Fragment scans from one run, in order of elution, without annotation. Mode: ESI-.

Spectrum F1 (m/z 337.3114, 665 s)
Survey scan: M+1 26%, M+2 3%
(337.310; 100) (323.343; 5)

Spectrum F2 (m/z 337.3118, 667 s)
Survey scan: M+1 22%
(337.312; 100) (336.330; 6) (337.335; 6)

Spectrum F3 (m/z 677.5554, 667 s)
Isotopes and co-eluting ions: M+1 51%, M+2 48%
(126.906; 100) (363.183; 40) (617.486; 38) (618.483; 33) (286.036; 31) (617.464; 19)

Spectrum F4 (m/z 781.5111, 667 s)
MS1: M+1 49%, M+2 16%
(249.186; 100) (253.219; 81) (701.539; 24) (489.307; 20) (254.221; 19) (126.904; 18) (250.190; 13) (305.194; 13) (251.200; 10) (485.270; 8) (721.487; 8) (702.538; 8) (235.084; 8) (490.309; 7) (720.452; 6) (486.280; 6) (703.462; 5) (779.510; 5) (779.517; 5) (781.514; 5) (473.387; 5)

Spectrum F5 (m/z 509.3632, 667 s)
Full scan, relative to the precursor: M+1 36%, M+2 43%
(363.187; 100) (208.204; 33) (423.133; 33)

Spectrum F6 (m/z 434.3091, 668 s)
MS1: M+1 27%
(337.313; 100) (338.314; 32) (312.284; 29) (339.321; 23)

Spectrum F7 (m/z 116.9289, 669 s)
(116.929; 100) (100.926; 50)

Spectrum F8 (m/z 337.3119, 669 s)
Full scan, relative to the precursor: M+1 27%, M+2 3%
(337.313; 100) (336.328; 6)

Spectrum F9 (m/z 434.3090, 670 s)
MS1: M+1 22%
(337.310; 100)

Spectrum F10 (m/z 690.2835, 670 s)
(642.578; 100) (643.576; 33) (284.262; 31) (136.895; 16) (641.570; 15) (644.564; 14) (644.573; 13) (642.534; 7) (312.292; 6)

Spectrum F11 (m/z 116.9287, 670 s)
(116.929; 100) (100.926; 39) (100.341; 2) (100.355; 1)

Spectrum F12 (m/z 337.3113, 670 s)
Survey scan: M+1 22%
(337.310; 100) (156.866; 9)

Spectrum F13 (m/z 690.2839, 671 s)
(642.576; 100) (284.261; 45) (643.579; 29) (644.580; 16) (641.569; 8) (645.544; 6) (285.258; 6)

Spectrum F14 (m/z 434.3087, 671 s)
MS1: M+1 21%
(337.314; 100) (338.315; 48) (139.019; 43)

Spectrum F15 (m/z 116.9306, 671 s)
(116.929; 100) (100.926; 37) (100.377; 1) (110.113; 1)

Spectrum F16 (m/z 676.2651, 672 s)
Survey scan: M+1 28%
(126.905; 100)

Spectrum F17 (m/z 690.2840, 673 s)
(642.575; 100) (284.261; 80) (643.577; 34) (285.266; 17) (641.576; 17) (126.904; 11) (644.575; 8) (331.287; 8) (643.540; 6) (128.036; 5)

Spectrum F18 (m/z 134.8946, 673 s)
(134.895; 100) (100.926; 6)

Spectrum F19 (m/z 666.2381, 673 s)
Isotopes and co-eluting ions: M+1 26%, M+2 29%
(618.482; 100) (602.452; 65) (603.454; 45) (619.485; 41) (532.379; 40) (116.929; 36) (531.369; 30) (364.194; 21) (363.186; 20) (533.374; 20) (365.175; 19) (621.489; 17)

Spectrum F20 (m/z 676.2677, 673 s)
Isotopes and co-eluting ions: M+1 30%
(284.257; 100) (617.492; 62) (618.495; 53) (126.905; 50)

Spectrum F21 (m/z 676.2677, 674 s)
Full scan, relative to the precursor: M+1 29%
(284.258; 100) (501.718; 75) (617.479; 74) (126.907; 60) (301.215; 53)

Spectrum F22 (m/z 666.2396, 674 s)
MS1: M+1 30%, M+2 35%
(618.483; 100) (619.489; 96) (533.372; 90) (602.455; 74) (603.454; 71) (532.378; 64) (364.185; 55) (116.929; 53) (534.371; 45) (620.496; 29) (187.133; 27)

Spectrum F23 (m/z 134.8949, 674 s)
(134.895; 100) (100.926; 19)

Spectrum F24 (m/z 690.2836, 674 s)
(284.260; 100) (642.574; 55) (285.263; 32) (643.582; 21) (644.582; 9) (136.893; 6) (641.577; 6) (486.236; 5) (280.985; 5) (134.894; 5) (284.227; 5) (465.895; 4) (282.990; 4) (140.024; 4) (645.583; 4)

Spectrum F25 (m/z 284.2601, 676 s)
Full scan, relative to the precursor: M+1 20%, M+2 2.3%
(221.067; 100) (284.262; 23)

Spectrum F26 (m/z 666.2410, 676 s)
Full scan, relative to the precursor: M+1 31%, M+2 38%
(364.185; 100) (618.490; 85) (602.451; 71) (619.475; 63) (116.929; 45) (619.492; 41) (533.374; 28) (603.459; 26) (606.403; 26) (363.181; 25) (532.365; 23)

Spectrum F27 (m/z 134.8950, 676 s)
(134.895; 100) (118.899; 8)

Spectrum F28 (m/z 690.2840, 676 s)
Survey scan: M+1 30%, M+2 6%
(284.260; 100) (285.264; 44) (642.577; 34) (643.582; 15) (286.265; 4) (286.254; 4) (644.568; 4) (644.548; 4) (126.907; 4) (292.985; 4) (486.240; 4) (641.576; 3)

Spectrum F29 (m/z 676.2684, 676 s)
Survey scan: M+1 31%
(617.482; 100) (126.906; 75) (284.260; 71)

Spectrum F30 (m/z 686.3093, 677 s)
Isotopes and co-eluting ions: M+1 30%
(641.572; 100) (642.575; 30) (312.293; 8) (134.896; 7) (357.282; 4)

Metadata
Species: Asparagopsis taxiformis
Acquired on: Bruker timsTOF
Preparation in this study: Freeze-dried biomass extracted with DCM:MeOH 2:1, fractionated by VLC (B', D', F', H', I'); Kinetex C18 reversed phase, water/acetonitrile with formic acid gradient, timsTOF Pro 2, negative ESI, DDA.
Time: Spring
Sampling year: 2022
Material: gametophyte thalli
Extract: crude extract
Run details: site: Shikmona
Project: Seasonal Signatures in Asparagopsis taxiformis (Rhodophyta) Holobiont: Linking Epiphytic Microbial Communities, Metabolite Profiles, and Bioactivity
